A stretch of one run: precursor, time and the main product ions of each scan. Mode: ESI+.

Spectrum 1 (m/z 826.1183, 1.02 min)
644.0143:5 623.0317:11 622.0286:100 249.0601:3 205.0959:15 189.0719:5 188.0687:35

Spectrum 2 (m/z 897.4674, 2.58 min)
897.4695:18 688.3317:2 687.3211:8 686.3177:32 685.3142:100 667.3018:3 588.2611:8 539.2440:4 453.2126:2 452.2126:6 355.1544:2 323.1699:5

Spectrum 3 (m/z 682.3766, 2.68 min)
682.3841:3 471.2271:24 470.2233:100 374.1782:6 373.1728:21 356.1467:4 355.1644:3 341.1869:3 323.1696:8 310.2148:4 276.1172:5 259.0910:4 258.1097:3 244.0977:2 230.1124:2 226.1167:8 198.1234:3 195.1121:5 185.1620:4 167.1164:3 129.1018:3 128.0683:2 126.0542:3 101.0723:2 86.0960:3

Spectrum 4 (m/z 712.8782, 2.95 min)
604.8239:4 604.7870:3 569.7975:5 569.3076:4 548.2764:2 540.7982:4 527.2888:2 518.7841:4 497.3121:3 497.2611:2 493.1918:2 484.2592:6 475.7300:3 453.1781:2 436.1586:2 383.2765:3 288.1608:5 239.1146:2 218.1182:6 217.1169:100 199.1078:9 171.1127:3 169.0949:4 102.0524:2 86.0965:7 84.0854:3 70.0663:9

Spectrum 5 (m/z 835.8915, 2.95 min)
828.3791:2 827.8785:2 827.3845:3 826.3871:3 825.3900:5 807.3727:5 738.3582:2 651.3118:3 551.2782:3 550.2722:6 521.2311:3 489.2345:3 422.2097:3 369.1381:2 365.1752:2 358.1698:13 348.1785:2 341.1392:3 324.1189:5 307.0929:2 252.1096:4 245.1302:11 244.1277:100 227.0998:4 213.0853:3 195.0737:2 147.0755:16 136.0752:7 130.0465:5 110.0689:2 86.0972:3

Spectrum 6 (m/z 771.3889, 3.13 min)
771.3882:9 654.3015:3 587.3284:4 586.3102:4 568.3093:2 525.2563:2 475.2301:3 474.2244:21 473.2244:100 469.2244:3 455.2111:7 427.2228:2 376.1727:5 374.1577:4 358.1612:6 357.1503:6 356.1458:28 310.1732:2 300.1709:5 299.1713:26 282.1466:3 259.0933:4 247.1260:5 240.1319:3 229.1178:14 228.1057:3 227.1022:31 200.1109:2 199.1064:7 187.0897:2 186.0870:15 158.0904:6 147.0747:2 141.0657:4 86.0949:8

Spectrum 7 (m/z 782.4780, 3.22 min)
782.4728:12 780.3962:3 686.3165:3 474.2127:3 457.2439:14 425.3104:8 423.2988:4 397.3112:4 359.1747:20 358.1704:100 341.1515:5 327.2426:7 326.2440:32 261.1157:10 257.0861:5 244.0941:6 243.1060:3 228.1335:4 227.1200:6 226.1157:24 214.1576:4 213.1574:27 201.1156:3 185.1617:10 120.0784:3 115.0857:3 86.0956:7 84.0842:4

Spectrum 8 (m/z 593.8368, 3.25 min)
497.2698:4 483.2576:5 444.2782:12 426.1905:5 408.1891:5 386.2393:4 368.1308:4 339.1626:4 333.2047:4 331.1952:15 324.1552:3 301.1792:3 244.1636:19 244.0896:4 228.1344:6 226.1573:3 224.1375:3 201.1219:24 198.0877:3 187.1071:4 183.1116:3 174.1328:12 173.1262:100 173.0861:6 171.1124:4 171.0556:3 147.1145:7 136.0740:5 130.0860:4 129.1011:10 110.0714:5 101.0722:7 86.0970:4 72.0823:5

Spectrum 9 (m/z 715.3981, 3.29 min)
715.3985:8 713.3094:6 530.2931:7 529.2994:16 512.2897:19 511.2904:47 501.3045:11 494.2822:6 493.2755:13 483.2985:6 466.2673:7 417.2133:11 416.2086:29 399.2099:21 398.2023:100 381.1808:12 380.1916:7 316.1700:6 315.1657:32 300.1935:16 297.1564:17 287.1717:7 284.1585:11 270.1483:8 229.1540:8 229.0931:6 215.1391:7 202.0814:35 201.1231:6 197.1242:8 187.1064:44 184.0686:10 174.0869:20 173.1298:12 156.0745:7 86.0976:13

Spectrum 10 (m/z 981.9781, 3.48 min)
981.9786:92 974.4805:10 973.9778:16 973.4601:12 972.9700:11 971.4883:13 964.9650:9 881.9202:11 857.4465:16 731.3550:9 730.3953:10 729.3909:43 617.3117:22 616.3041:46 599.2981:11 530.2827:20 512.2626:12 502.2845:14 501.2809:50 430.2395:9 429.2326:16 373.2185:68 330.1680:9 314.2039:17 312.1593:12 286.1018:11 273.1722:15 272.1711:100 217.0784:15 201.1219:100 183.1089:8 175.1192:10 174.1297:12 173.1284:81 120.0801:8 86.0970:11

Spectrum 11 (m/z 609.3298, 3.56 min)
607.2788:3 606.2704:5 605.2685:26 588.2455:5 533.2841:2 345.6783:3 304.1748:3 288.1453:3 287.1494:8 218.1195:12 217.1165:100 199.1090:3 120.0792:4 86.0966:6 72.0804:3 70.0658:7

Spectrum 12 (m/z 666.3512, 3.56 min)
647.3341:2 622.0271:16 554.2559:3 509.2635:4 508.7654:4 474.1658:4 473.2388:5 418.2249:2 416.7071:3 402.7087:3 401.1876:3 327.1287:2 316.1832:5 287.1466:2 219.1185:3 218.1194:16 217.1167:100 199.1073:5 143.1178:3 136.0731:2 120.0790:3 86.0980:6 72.0809:3 70.0662:3

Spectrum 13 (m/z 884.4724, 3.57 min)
884.4702:25 754.3804:5 753.3715:22 725.3869:8 699.3879:13 654.3011:10 640.3074:7 588.3182:10 587.3084:35 586.3080:100 568.2998:8 456.2136:20 455.2123:55 455.1693:5 427.2200:15 392.2019:6 357.1515:13 356.1437:65 329.1461:11 300.1692:13 299.1740:26 299.1448:5 297.1257:6 271.1766:6 249.1237:5 229.1550:7 228.1051:6 227.1021:18 205.0964:7 199.1063:6 186.0860:12 136.0779:6 132.1002:7 86.0977:13

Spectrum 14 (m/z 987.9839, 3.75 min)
987.9860:48 979.4736:12 978.9742:11 888.4376:8 887.9197:8 887.4325:18 826.4306:7 759.3826:13 731.3586:13 713.3429:6 648.2952:7 646.2982:37 626.3140:11 532.2764:8 531.2687:32 530.2793:14 514.2397:7 513.2297:7 485.2289:7 429.2324:11 418.1615:7 404.2132:7 403.2114:36 400.1457:6 399.1838:6 330.1661:11 314.2070:11 312.1571:6 273.1732:9 272.1705:100 255.1453:6 229.1159:15 202.1256:9 201.1218:78 173.1272:62 86.0966:16

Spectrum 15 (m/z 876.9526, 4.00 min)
800.3389:4 799.3370:9 743.4219:3 700.2769:4 631.3362:8 630.3361:22 629.3298:75 528.2130:5 464.2933:4 352.2054:8 351.2008:42 324.2094:7 323.2069:21 285.1322:5 281.1391:4 280.1358:11 279.1326:100 254.1494:2 253.1336:2 252.1327:12 226.1561:5 110.0700:4 86.0959:2

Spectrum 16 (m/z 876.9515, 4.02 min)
800.3422:3 799.3401:6 742.4108:5 701.2714:2 700.2740:6 631.3385:6 630.3336:24 629.3290:71 532.2701:4 529.2216:3 528.2219:4 464.2834:4 399.1731:2 378.1987:2 352.2070:7 351.2018:42 324.2104:4 323.2071:25 285.1334:7 280.1359:20 279.1323:100 257.1394:3 254.1466:3 252.1346:10 226.1539:2 195.1145:2 182.0792:2 70.0646:5

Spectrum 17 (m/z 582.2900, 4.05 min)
573.2858:5 527.2628:6 469.2399:12 390.1992:10 373.2232:9 356.1551:23 344.1823:9 338.1449:11 306.1458:20 288.1332:22 277.1179:12 267.1068:16 261.1572:5 260.1389:6 249.1191:17 243.1318:20 233.1636:6 231.1118:7 228.1160:11 227.1118:74 221.1021:13 215.1373:29 209.1052:7 206.0972:5 205.0960:44 197.1274:7 187.1425:45 181.1081:5 178.1050:13 177.1009:100 169.1326:7 156.0741:6 121.0819:6 120.0797:91 110.0703:45 86.0973:11

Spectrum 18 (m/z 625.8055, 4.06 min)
624.0339:16 623.0319:100 622.0292:38 558.0167:4 541.0086:11 540.0064:7 477.9879:4 475.9956:3 455.9888:2 393.9717:2 289.9414:2 227.1120:5 120.0805:8 110.0709:5

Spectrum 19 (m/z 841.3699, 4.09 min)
500.2231:4 471.2328:5 414.2145:5 386.2170:6 373.1638:5 369.1925:5 316.1874:5 303.1558:5 258.1200:8 229.0902:4 216.1410:13 215.1379:100 169.1349:4 159.0912:12 129.1017:5 104.0519:4 86.0965:7

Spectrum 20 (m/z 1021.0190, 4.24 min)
1013.4983:7 1012.4918:13 1011.4951:22 919.4922:7 918.4703:23 917.4584:45 916.4543:100 913.4220:6 912.4545:6 799.3398:13 797.4022:5 781.3287:5 700.2606:7 687.4199:4 611.3098:4 583.3139:5 568.2787:5 567.2634:12 566.2635:48 548.2496:4 464.2906:6 448.2094:4 447.2020:16 399.1790:5 351.2018:22 323.2086:6 307.1505:6 306.1426:11 289.1170:6 288.1337:5 285.1322:5 261.1198:15 257.1383:4 233.1266:19 187.0801:4 159.0923:18

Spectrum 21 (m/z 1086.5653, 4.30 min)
1086.5654:100 956.4703:13 955.4716:17 903.4390:11 902.4489:17 827.4401:10 826.4252:30 773.4029:10 772.4124:31 771.4056:98 699.3729:16 698.3675:46 695.3839:9 640.3093:27 622.3643:9 600.3066:9 599.2968:19 568.3366:9 567.3315:12 511.2682:34 488.2776:13 457.2325:9 454.2423:12 415.1817:11 389.2042:15 384.2136:10 383.2087:50 371.1896:10 357.1767:10 355.2064:9 301.1642:15 285.1451:13 284.1370:41 257.1443:9 256.1429:23 228.1328:16

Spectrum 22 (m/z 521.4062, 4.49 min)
521.4047:100 519.4141:32 519.3458:5 519.3015:4 502.4097:4 501.3957:4 450.3464:9 448.3469:5 310.2565:4 157.1013:5

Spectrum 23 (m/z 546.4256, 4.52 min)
546.4263:100 184.0711:4 175.1194:2

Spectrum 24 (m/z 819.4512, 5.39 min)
819.4509:100 481.3631:1 427.2034:1 418.2101:1 379.0826:1 362.0798:4 361.0748:14 343.0627:4 299.0728:2 269.0635:1 161.1350:1

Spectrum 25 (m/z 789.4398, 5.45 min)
789.4416:100 481.3675:4 331.0625:31 313.0566:5

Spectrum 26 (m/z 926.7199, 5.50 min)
926.7190:100 909.7090:1 908.7110:1

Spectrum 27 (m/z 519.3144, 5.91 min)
519.3130:100 462.3147:6 461.3174:16 184.0726:21 165.1297:5

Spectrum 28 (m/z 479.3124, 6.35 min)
479.3130:100

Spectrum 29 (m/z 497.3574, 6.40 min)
497.3618:50 495.3073:42 326.2722:4 313.2710:9 207.1739:4 185.0740:11 184.0714:100 173.0215:3 155.0073:5 145.0996:3 124.9999:4

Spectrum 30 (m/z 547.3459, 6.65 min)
547.3475:100 490.3330:3 489.3394:10 84.9581:2

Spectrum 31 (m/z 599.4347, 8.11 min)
360.2213:2 355.2127:8 339.2091:2 338.2046:19 337.2039:100 321.2209:2 320.1970:11 319.1927:66

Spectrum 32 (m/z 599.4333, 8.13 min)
355.2170:10 339.2076:4 338.2087:22 337.2045:100 321.1963:3 320.1993:7 319.1928:56

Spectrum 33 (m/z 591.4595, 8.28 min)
591.4569:100 321.2373:17 294.2121:4 293.2118:21

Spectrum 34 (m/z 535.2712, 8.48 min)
535.2723:100 509.3032:4 508.2805:6 507.2817:9 447.2261:6 435.2528:6 434.2406:4

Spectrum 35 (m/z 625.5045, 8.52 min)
623.0330:29 622.0290:100 558.0174:5 541.0063:3 540.0062:15 477.9903:6 475.9948:4 455.9879:3 413.9744:2 393.9691:3

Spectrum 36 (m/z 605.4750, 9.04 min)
605.4749:100 321.2378:11 307.2220:7 184.8864:5

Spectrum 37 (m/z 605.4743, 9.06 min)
605.4743:100 322.2464:2 321.2390:9 309.2319:2 308.2295:4 307.2227:17

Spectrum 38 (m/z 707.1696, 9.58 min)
707.1675:100 135.0008:4

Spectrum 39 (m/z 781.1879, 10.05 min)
781.1882:100 360.0318:5 357.0704:14 356.0697:8 355.0684:14 299.0549:7 284.8157:5 281.0519:4 223.0595:9

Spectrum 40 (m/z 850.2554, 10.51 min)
446.1203:6 445.1178:7 431.0865:9 430.0961:6 429.0865:20 418.9855:4 415.0409:8 373.0917:8 372.0997:11 371.1008:32 360.0328:9 359.0292:21 358.0620:5 357.0672:27 356.0681:42 355.0692:100 341.0161:19 300.0619:4 299.0616:31 297.0803:8 286.0093:5 285.0101:13 283.0470:5 282.0531:4 281.0480:16 266.9971:20 239.0959:4 225.0593:4 223.0620:19 221.0840:7 149.0446:6 147.0699:4

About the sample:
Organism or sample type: Mus musculus
Acquired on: maXis
Sample: extract: 50% methanol; genotype: ChAT-Cre; latitude and longitude as deposited: 34.15 N, 118.14 W; time: post-injection day 1; material: fecal pellet; method: C18 UHPLC maXis positive; treatment: control (no stimulation)
Data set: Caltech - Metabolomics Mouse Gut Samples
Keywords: mouse, fecal, cecum
